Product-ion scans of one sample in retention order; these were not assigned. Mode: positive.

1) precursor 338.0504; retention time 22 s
strong (>30%): 179.0398 177.0430
medium (5-30%): 285.0493 232.0513 221.2288 105.0891 88.0648 71.0391
weak (<5%): 283.0513 280.0898 90.0640

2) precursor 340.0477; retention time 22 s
strong (>30%): 323.0984 179.0410 177.0424
medium (5-30%): 286.7855 286.7735 197.9644 181.0369 176.0654 176.0288 112.8979 107.0873 98.9193 90.0623 88.0640 71.0369
weak (<5%): 181.0446

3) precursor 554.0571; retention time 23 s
strong (>30%): 517.8413 443.9120 421.9275 308.0149 294.8749 114.8935 112.8973
medium (5-30%): 472.0211 459.8728 456.0588 443.9347 307.0255 307.0114 292.0518 292.0364 270.8302 241.9947 167.0306

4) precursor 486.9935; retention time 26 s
strong (>30%): 486.9922 307.0125
medium (5-30%): 389.0169
weak (<5%): 404.9873 291.0406 136.9411

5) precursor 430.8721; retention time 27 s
strong (>30%): 332.8952 234.9181 136.9403
medium (5-30%): 430.8704

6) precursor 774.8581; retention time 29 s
strong (>30%): 774.8527 594.8702 496.8955 316.9208 234.9150
medium (5-30%): 676.8857 676.8457 578.9189 578.8957 512.8752 480.9213 414.8972 398.9193 332.8924 308.8410 300.9493 218.9429 136.9391

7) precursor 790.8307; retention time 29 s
strong (>30%): 790.8275 610.8563 594.8792 512.8732 496.8975 414.8969 332.8944 316.9227 234.9168
medium (5-30%): 730.8602 730.7897 692.9155 692.8599 692.8320 626.8016 398.9113 218.9435 136.9404

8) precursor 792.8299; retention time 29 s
strong (>30%): 792.8201 732.7908 694.8903 634.8037 596.8754 536.8491 514.8729 512.8774 498.9064 334.8831 332.8916 316.9188 234.9200
medium (5-30%): 732.7656 694.8513 612.8633 438.8650 416.9043

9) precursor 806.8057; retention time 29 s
strong (>30%): 626.8246 610.8671 610.8481 528.8356 512.8729 332.8922 316.9243 234.9165
medium (5-30%): 747.0155 746.8006 746.7551 648.7960 626.8829 528.8734 430.8662 420.2456 414.9012 136.9409

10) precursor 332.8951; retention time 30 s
strong (>30%): 234.9170 136.9403
medium (5-30%): 332.8962
weak (<5%): 272.9509

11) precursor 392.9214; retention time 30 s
strong (>30%): 294.9293 136.9399
medium (5-30%): 357.0076 333.0503 331.0398 294.8726 212.8449 176.8758 114.8932 112.8977
weak (<5%): 346.9687 332.0392

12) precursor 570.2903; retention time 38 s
strong (>30%): 570.2885 195.0360
medium (5-30%): 116.9671
weak (<5%): 376.2566 371.2244 177.1165

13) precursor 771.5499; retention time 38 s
strong (>30%): 771.5437 395.2904 394.2872 379.2699 378.2659 377.2633 376.2582
medium (5-30%): 754.5198 396.2912 393.2859
weak (<5%): 396.3224

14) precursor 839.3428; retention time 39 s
strong (>30%): 453.1682
medium (5-30%): 839.3438 425.1366

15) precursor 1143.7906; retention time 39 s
strong (>30%): 768.5393 393.2874 376.2606
medium (5-30%): 1143.7913 751.5138

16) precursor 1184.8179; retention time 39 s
strong (>30%): 809.5656 434.3128
medium (5-30%): 1184.8204

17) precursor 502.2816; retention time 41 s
strong (>30%): 502.2784
medium (5-30%): 415.2201 415.2048 405.9572 119.0850 88.0777
weak (<5%): 457.2316 449.3859 431.3573 297.2391 281.1363 279.2383 217.0184 135.0780 70.0629 59.0654

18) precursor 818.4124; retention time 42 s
strong (>30%): 432.2393 415.2133 387.1870
medium (5-30%): 818.4157 404.2076 281.1371 119.0849
weak (<5%): 421.3199 415.9201 415.2575 414.2112 397.1965 295.1143 267.1202 135.0806 127.0413 105.0705

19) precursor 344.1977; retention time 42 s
strong (>30%): 344.2018 327.0805 286.1424 201.0572 59.0626
medium (5-30%): 327.2445 327.2118 327.1940 309.2350 285.2134 228.0928 215.0291 152.0665 135.0455 85.0294
weak (<5%): 291.2367 251.0456 143.0534

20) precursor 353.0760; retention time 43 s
strong (>30%): 353.0801 232.9849
medium (5-30%): 293.0139 250.9939 232.9173 148.8850
weak (<5%): 270.9565 146.8832 121.9947

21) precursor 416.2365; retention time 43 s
strong (>30%): 120.0896 119.0859
medium (5-30%): 135.0801
weak (<5%): 398.2086 282.1410 136.0839 133.0645 118.0740 91.0548

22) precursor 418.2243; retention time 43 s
strong (>30%): 418.2253
medium (5-30%): 256.9727 120.0937 119.0851
weak (<5%): 383.3133 383.1497 109.0992 91.0566 85.0294

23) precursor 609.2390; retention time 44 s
strong (>30%): 195.0367
medium (5-30%): 609.2477 415.2241 116.9694
weak (<5%): 549.0622 453.1910 415.2095 414.2125 195.1852 195.1499

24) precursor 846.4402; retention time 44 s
strong (>30%): 432.2392 415.2113
medium (5-30%): 846.4432 281.1363 119.0855
weak (<5%): 135.0819

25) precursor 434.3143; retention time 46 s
strong (>30%): 434.3138
medium (5-30%): 417.2190 59.0628
weak (<5%): 376.2608 283.1443 282.1432 137.0876 136.0841 135.0813 121.0933 120.0889 119.0858

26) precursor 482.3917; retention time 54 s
strong (>30%): 465.3594 447.3491 429.3349 411.3287 283.1764
medium (5-30%): 422.2387 419.3610 405.3372 401.3360 387.3304 385.3029 383.3311 279.2291 221.1480 195.0397 187.1494 133.0865 89.0605

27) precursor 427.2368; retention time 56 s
strong (>30%): 427.2347 59.0620
weak (<5%): 409.3274 409.3128 391.3235 367.9955 363.3306 344.9806 280.9973 262.9841 255.1562 232.9981 232.9894 217.0158 119.0875 100.1131 81.0693

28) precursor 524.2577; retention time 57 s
strong (>30%): 451.1633
medium (5-30%): 433.1507 395.1004 387.1889 377.0912 331.1300
weak (<5%): 507.2202 450.1568 394.0964

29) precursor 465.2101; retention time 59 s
strong (>30%): 465.2115
medium (5-30%): 448.2284 448.2045 448.1238 447.3466 432.0833 429.3390 421.0038 411.3243 405.1762 404.9835 401.3445 385.2984 195.0417 59.0621
weak (<5%): 431.0889 405.1450 345.1420

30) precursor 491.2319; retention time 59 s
strong (>30%): 491.2301
medium (5-30%): 473.3589 437.3383 368.9938 59.0623
weak (<5%): 455.3514 409.1618 405.0228 377.2708 195.0400

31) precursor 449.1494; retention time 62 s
strong (>30%): 449.1443 393.0817 337.0240
medium (5-30%): 431.3485 260.9933
weak (<5%): 147.1192 83.0485 81.0726 74.0985

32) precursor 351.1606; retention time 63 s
strong (>30%): 277.0861 233.0640 231.0839 193.0653
medium (5-30%): 319.2325 295.0992 293.0045 259.0910 259.0758 221.1002 218.0662
weak (<5%): 333.1827 233.0953

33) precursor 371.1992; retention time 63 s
strong (>30%): 371.1951 315.1337 59.0625
medium (5-30%): 353.0293 268.2657 259.0768 231.0735 195.0401 175.0167 116.9678
weak (<5%): 354.3697 293.1882 292.8777 289.1219 161.0306 129.0548

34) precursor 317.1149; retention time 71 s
strong (>30%): 317.1161 256.9668
medium (5-30%): 300.2516 282.2585 282.2402 274.9758 98.9750
weak (<5%): 264.2353 257.9651 254.9816 246.2349 81.0732

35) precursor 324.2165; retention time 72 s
strong (>30%): 289.2115 279.1687 279.1574 279.0931 263.9818 223.0861 205.0841 195.0358 149.0251
medium (5-30%): 289.1503 271.2405 265.1515 201.0487 59.0531

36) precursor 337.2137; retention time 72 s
strong (>30%): 337.2123 59.0624
medium (5-30%): 279.0972
weak (<5%): 295.0345 277.0175 276.9804 234.9621 234.9042 216.9627 216.9486

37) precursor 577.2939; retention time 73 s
strong (>30%): 577.2915
medium (5-30%): 560.3810 517.2535 59.0622
weak (<5%): 457.2672 165.0933 133.0835 121.0632 89.0606

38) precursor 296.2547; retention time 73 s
strong (>30%): 149.0230
medium (5-30%): 296.2572 279.1594 205.0853
weak (<5%): 121.0285 57.0723

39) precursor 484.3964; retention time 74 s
strong (>30%): 478.3200 467.3756 449.3780 449.3488 434.2491 431.3488 421.3711 413.3526 403.3591 389.3401
medium (5-30%): 484.3998 467.3557 421.3519 395.3311 333.2813 319.2325 263.2455 186.0762

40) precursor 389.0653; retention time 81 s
strong (>30%): 195.0354
medium (5-30%): 389.0670 371.0558 116.9677
weak (<5%): 134.9789

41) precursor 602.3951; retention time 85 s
strong (>30%): 544.3375
medium (5-30%): 526.3313 184.0729
weak (<5%): 542.3073 104.1075

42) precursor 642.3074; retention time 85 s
strong (>30%): 642.3055
medium (5-30%): 582.2833 526.2675 479.1817 477.1881 343.1929
weak (<5%): 584.3014 542.3292 523.2167 479.1936 463.1924 104.1091

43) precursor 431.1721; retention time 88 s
strong (>30%): 431.1762
medium (5-30%): 375.1123 237.0827 223.0513 195.0352
weak (<5%): 413.3154 371.2622 335.1827 319.0511 311.2059 279.1160 273.1799 271.2082 251.1850 243.0185 147.1164 134.9789 116.9679

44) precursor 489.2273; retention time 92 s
strong (>30%): 489.2262
medium (5-30%): 429.1452 383.1558 369.1634 249.1199 195.0368 105.0696 59.0622
weak (<5%): 431.1781 387.1803 295.1606 294.9905 277.2142 195.0427 195.0309 116.9686 105.0826

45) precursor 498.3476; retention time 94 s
strong (>30%): 498.3464 184.0736
medium (5-30%): 480.3358 186.0774 185.0766
weak (<5%): 372.9710 125.0010 86.0975

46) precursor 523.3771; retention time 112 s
strong (>30%): 505.3481 184.0734
medium (5-30%): 340.2939 185.0762 124.9999 105.1102 104.1077
weak (<5%): 521.6836 446.2751 258.1100 86.0975

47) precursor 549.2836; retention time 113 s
strong (>30%): 549.2864
medium (5-30%): 59.0627
weak (<5%): 504.2647 493.2275 491.2324 490.2402 489.2458 487.1354 452.3977 435.1718 355.2871 229.0057 195.0349 185.0843 184.0740

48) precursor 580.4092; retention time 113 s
strong (>30%): 522.3559
medium (5-30%): 580.4081 504.3442 184.0730
weak (<5%): 104.1076

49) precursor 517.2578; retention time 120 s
strong (>30%): 517.2588 119.0853
medium (5-30%): 458.2985 307.1142 133.0622 105.0691
weak (<5%): 458.3069 456.9921 383.1785 325.2140 293.1060 263.1299 236.9769 235.1479 195.0399 119.0498 115.0540 104.1103

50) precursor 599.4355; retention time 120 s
strong (>30%): 599.4382 319.1943
medium (5-30%): 337.2072
weak (<5%): 59.0618

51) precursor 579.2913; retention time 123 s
strong (>30%): 579.2963
medium (5-30%): 465.1842 59.0628
weak (<5%): 577.4563 544.2750 543.4160 526.9017 519.2380 480.3528 475.1017 436.1807 435.1653 385.2846 385.1711 325.2103 253.0902 217.0245 165.0271

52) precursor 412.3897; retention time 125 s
strong (>30%): 412.3875 59.0625
medium (5-30%): 293.0020 232.9822 218.0210 217.0172 100.1111
weak (<5%): 395.3823 395.3203 377.2544 353.2381 352.0423 311.0179 293.0177 250.9923 149.0268 148.8909

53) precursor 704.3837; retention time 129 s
strong (>30%): 510.3551
medium (5-30%): 704.3892 492.3466 184.0731
weak (<5%): 104.1070

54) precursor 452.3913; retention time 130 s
strong (>30%): 452.3853 435.3686 239.1484
medium (5-30%): 435.1586 417.3372 399.3257 353.3167 133.0845 89.0611
weak (<5%): 417.2597 399.3405 399.3065 389.3418 381.3107 177.1136 151.0974 83.0925 59.0643

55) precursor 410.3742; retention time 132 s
strong (>30%): 410.3740 59.0625
medium (5-30%): 393.2267 149.0230
weak (<5%): 393.3209 393.2502 352.3157 279.1600 261.1487 167.0351 115.0757

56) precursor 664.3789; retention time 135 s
strong (>30%): 664.3843 647.3574
medium (5-30%): 573.2938 535.2352 527.2924 517.2190 295.1176
weak (<5%): 591.2933 471.2373 407.2407 399.1803 265.1068 259.1668 219.1754 184.0752 119.0504 105.0708

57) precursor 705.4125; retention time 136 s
strong (>30%): 705.4158 511.2000 217.0179
medium (5-30%): 511.3553 455.1338
weak (<5%): 649.1629 59.0624

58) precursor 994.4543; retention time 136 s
strong (>30%): 994.4632 506.2434 489.2186
medium (5-30%): 977.4551 977.4200 921.3671 865.2872 433.1563 377.0922
weak (<5%): 546.3480 321.0292

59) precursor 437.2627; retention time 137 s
strong (>30%): 377.1990
medium (5-30%): 437.2613 395.2023 323.1240 295.1900 59.0637
weak (<5%): 395.2203 377.0882 355.2227 256.9690

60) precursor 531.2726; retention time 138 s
strong (>30%): 531.2773 119.0872
medium (5-30%): 473.2516 472.2816 471.2880 411.1987 337.0989 263.1214 217.0244 184.0747
weak (<5%): 471.2681 337.1332 307.1195 275.2675 274.2768 235.1479 133.0697 91.0558

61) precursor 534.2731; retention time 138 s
strong (>30%): 534.2783 433.1521 377.0909
medium (5-30%): 475.2718 474.2555 433.1935 321.0363 245.0045
weak (<5%): 478.2225 147.0225

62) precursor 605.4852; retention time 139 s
strong (>30%): 605.4850
medium (5-30%): 588.4650 547.3565 504.1997 349.2209 217.0124 59.0631
weak (<5%): 489.2278 411.0493 217.0240 195.0351

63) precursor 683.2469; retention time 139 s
strong (>30%): 683.2537 427.0123 195.0367
medium (5-30%): 445.0327 445.0111 324.9088
weak (<5%): 665.2128 623.4248 342.9145 250.9935 232.9843 116.9677

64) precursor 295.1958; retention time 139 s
strong (>30%): 295.1934
medium (5-30%): 237.0795 195.0337 116.9654
weak (<5%): 157.0498 139.0525 139.0060 119.0181 71.9540 56.9667

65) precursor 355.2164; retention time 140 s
strong (>30%): 295.1935
medium (5-30%): 355.2186 313.2034
weak (<5%): 331.2123 296.1982

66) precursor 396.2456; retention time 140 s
strong (>30%): 295.1936
medium (5-30%): 379.2813 379.2110 355.2160 313.2049 149.0224
weak (<5%): 336.2191 331.2157 249.0735 71.0858

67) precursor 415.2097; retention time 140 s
strong (>30%): 295.1941
medium (5-30%): 415.2107 355.2161 313.2047
weak (<5%): 373.2281 296.1936 294.2659

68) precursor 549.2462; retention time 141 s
strong (>30%): 489.2242
medium (5-30%): 549.2448 532.2805 507.2301 293.0036 250.9906 232.9817
weak (<5%): 490.3033 489.3267 195.0354 184.0689 148.8854 119.0846

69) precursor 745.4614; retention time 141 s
strong (>30%): 745.4675 489.2249
medium (5-30%): 507.2470 232.9805
weak (<5%): 649.3805 625.3609 507.2222 427.0195 250.9881

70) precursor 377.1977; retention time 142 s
strong (>30%): 377.1972 256.9652
medium (5-30%): 317.1858 313.2001 295.2203 295.1952 274.9774 195.0331
weak (<5%): 342.3085 313.2148 241.0582 175.0144 116.9640 98.9764

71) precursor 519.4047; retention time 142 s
strong (>30%): 519.3997 459.2026
medium (5-30%): 502.2168 501.3723 460.2545 460.2137 459.2619 459.2292 301.2113 295.2094 295.1930 239.1573 195.0386
weak (<5%): 502.3866 501.3951 378.0940 313.2129 97.1008

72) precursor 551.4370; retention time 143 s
strong (>30%): 551.4368 295.1938
medium (5-30%): 491.2254 489.2244 471.3586 313.2075
weak (<5%): 331.2114 232.9845 59.0624

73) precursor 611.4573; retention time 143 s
strong (>30%): 551.4321 313.2055 295.1939
medium (5-30%): 594.4753 576.4692 569.4431 558.4717 558.4532 355.2234
weak (<5%): 593.4731 491.2359 464.3467 404.3638 403.3533 373.2234 296.1932 280.2351 279.2361

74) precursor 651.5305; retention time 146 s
strong (>30%): 651.5268 184.0738
medium (5-30%): 185.0768 59.0624
weak (<5%): 593.4905 591.4380 591.4037 562.3068 457.3107 369.0165

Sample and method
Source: Homo sapiens
This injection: material: fasted plasma; clinical group: healthy control; method: positive mode QTOF
Title: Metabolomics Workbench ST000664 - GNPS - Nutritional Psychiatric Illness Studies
